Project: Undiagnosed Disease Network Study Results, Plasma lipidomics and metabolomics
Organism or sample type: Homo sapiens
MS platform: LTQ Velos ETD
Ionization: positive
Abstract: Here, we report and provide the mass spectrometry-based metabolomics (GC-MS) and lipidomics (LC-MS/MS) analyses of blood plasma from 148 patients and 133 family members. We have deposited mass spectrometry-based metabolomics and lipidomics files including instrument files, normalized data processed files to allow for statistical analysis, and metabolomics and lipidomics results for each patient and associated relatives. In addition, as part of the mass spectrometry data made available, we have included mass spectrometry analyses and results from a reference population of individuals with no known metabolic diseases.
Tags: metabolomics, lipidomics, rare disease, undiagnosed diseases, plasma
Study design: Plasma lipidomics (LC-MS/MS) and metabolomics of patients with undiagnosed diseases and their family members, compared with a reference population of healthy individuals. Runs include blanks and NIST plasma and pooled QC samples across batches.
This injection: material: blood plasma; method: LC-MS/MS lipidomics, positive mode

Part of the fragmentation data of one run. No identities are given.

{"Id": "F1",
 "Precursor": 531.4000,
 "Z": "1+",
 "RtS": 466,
 "mz": [104.1067, 105.1099, 184.0731, 185.0767, 186.0775, 512.3905, 513.3944, 531.4040],
 "intensity": [4138, 1278, 10000, 3665, 2284, 396, 978, 1899]}

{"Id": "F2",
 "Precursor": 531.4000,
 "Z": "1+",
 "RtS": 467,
 "mz": [184.0551, 185.0581, 186.0687, 511.3973, 512.4520, 513.4138],
 "intensity": [3276, 1154, 431, 364, 9214, 10000]}

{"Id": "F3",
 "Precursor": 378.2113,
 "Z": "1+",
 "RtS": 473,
 "mz": [85.0911, 95.1292, 99.0725, 101.0689, 111.1300, 113.1178, 115.0488, 123.1541, 137.1570, 141.0738, 142.1583, 155.1869, 157.0981, 159.0979, 195.2338, 248.2140, 290.2383, 318.2841, 343.2645, 359.3542, 360.2975, 361.2087],
 "intensity": [1627, 2006, 4766, 2926, 2682, 3074, 5460, 1977, 1990, 1948, 1671, 1512, 4971, 1291, 2663, 3007, 1572, 3165, 2878, 3347, 10000, 9971]}

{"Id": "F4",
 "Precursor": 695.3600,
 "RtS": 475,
 "mz": [213.1371, 335.2207, 351.1499, 437.2401, 549.3882, 563.3962, 565.2350, 595.3699, 605.5355, 607.3761, 619.0917, 635.3007, 637.4041, 651.4230, 656.6476, 657.3944, 659.0095, 665.7687, 677.3792, 678.5504, 686.6778, 687.3608],
 "intensity": [428, 505, 530, 427, 471, 495, 1265, 424, 475, 997, 414, 1329, 1237, 473, 760, 450, 990, 476, 2241, 464, 10000, 1431]}

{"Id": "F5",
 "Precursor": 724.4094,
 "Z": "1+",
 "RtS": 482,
 "mz": [283.9470, 366.2117, 463.3897, 479.3772, 524.2888, 549.4184, 574.5409, 593.3601, 594.3984, 636.5461, 637.4457, 659.2356, 664.5498, 665.3882, 666.6577, 689.4554, 690.3894, 694.9713, 705.7410, 706.4419, 707.4188, 715.2637],
 "intensity": [2184, 2427, 1871, 2318, 1885, 1780, 2032, 3705, 1946, 2627, 3232, 2901, 5005, 1819, 1985, 3486, 2029, 1909, 4990, 10000, 9049, 2064]}

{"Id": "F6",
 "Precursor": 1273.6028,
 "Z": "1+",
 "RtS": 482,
 "mz": [337.0233, 393.0863, 525.1793, 581.2416, 637.3057],
 "intensity": [640, 661, 2491, 10000, 2338]}

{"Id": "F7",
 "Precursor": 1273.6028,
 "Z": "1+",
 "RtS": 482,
 "mz": [525.1813, 581.2520, 637.3420],
 "intensity": [1138, 3464, 10000]}

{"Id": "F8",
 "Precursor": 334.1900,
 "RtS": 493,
 "mz": [99.0991, 101.1077, 109.0638, 111.0828, 113.1127, 115.1266, 141.1672, 149.1667, 157.1653, 167.1082, 169.0789, 171.1363, 215.2268, 257.2158, 274.0714, 276.1945, 289.3170, 298.0811, 299.1598, 306.1654, 316.2764, 317.2333],
 "intensity": [1595, 3627, 1333, 1263, 2071, 2513, 859, 1744, 1578, 1613, 3228, 2562, 1232, 890, 2032, 1108, 883, 1015, 2486, 1017, 6780, 10000]}

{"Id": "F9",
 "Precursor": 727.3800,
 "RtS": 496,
 "mz": [369.1812, 557.2058, 613.2689, 669.3296, 727.3824],
 "intensity": [807, 432, 3694, 10000, 2754]}

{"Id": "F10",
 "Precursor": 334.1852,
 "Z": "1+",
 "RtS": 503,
 "mz": [97.0856, 99.1238, 101.1373, 109.0845, 111.1315, 113.1060, 115.1223, 123.1562, 127.1067, 131.0350, 141.1282, 149.1506, 157.1769, 169.0919, 204.1977, 215.1306, 267.1792, 274.2776, 292.3385, 298.8917, 316.2482, 317.1638],
 "intensity": [3522, 1322, 3130, 1647, 862, 1950, 2083, 2237, 878, 925, 1082, 1343, 1889, 1970, 1118, 2582, 1097, 1869, 761, 2858, 10000, 9663]}

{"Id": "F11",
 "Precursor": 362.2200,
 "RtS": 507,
 "mz": [97.0198, 99.0120, 101.0623, 111.1053, 113.0342, 115.1440, 123.0608, 141.1075, 157.0948, 232.1301, 243.2641, 285.1808, 299.0984, 302.1975, 303.2154, 316.2704, 317.2438, 321.2684, 327.0794, 343.3396, 344.2635, 345.1419],
 "intensity": [1420, 1956, 1233, 753, 1332, 1032, 766, 613, 1368, 619, 447, 415, 671, 1241, 8040, 398, 625, 548, 1186, 468, 3581, 10000]}

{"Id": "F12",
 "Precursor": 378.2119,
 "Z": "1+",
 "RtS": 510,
 "mz": [97.0645, 99.0436, 115.0747, 123.0801, 141.0908, 318.2099, 319.1938, 320.1972, 336.2200, 337.2046],
 "intensity": [455, 660, 306, 387, 405, 3521, 10000, 313, 676, 551]}
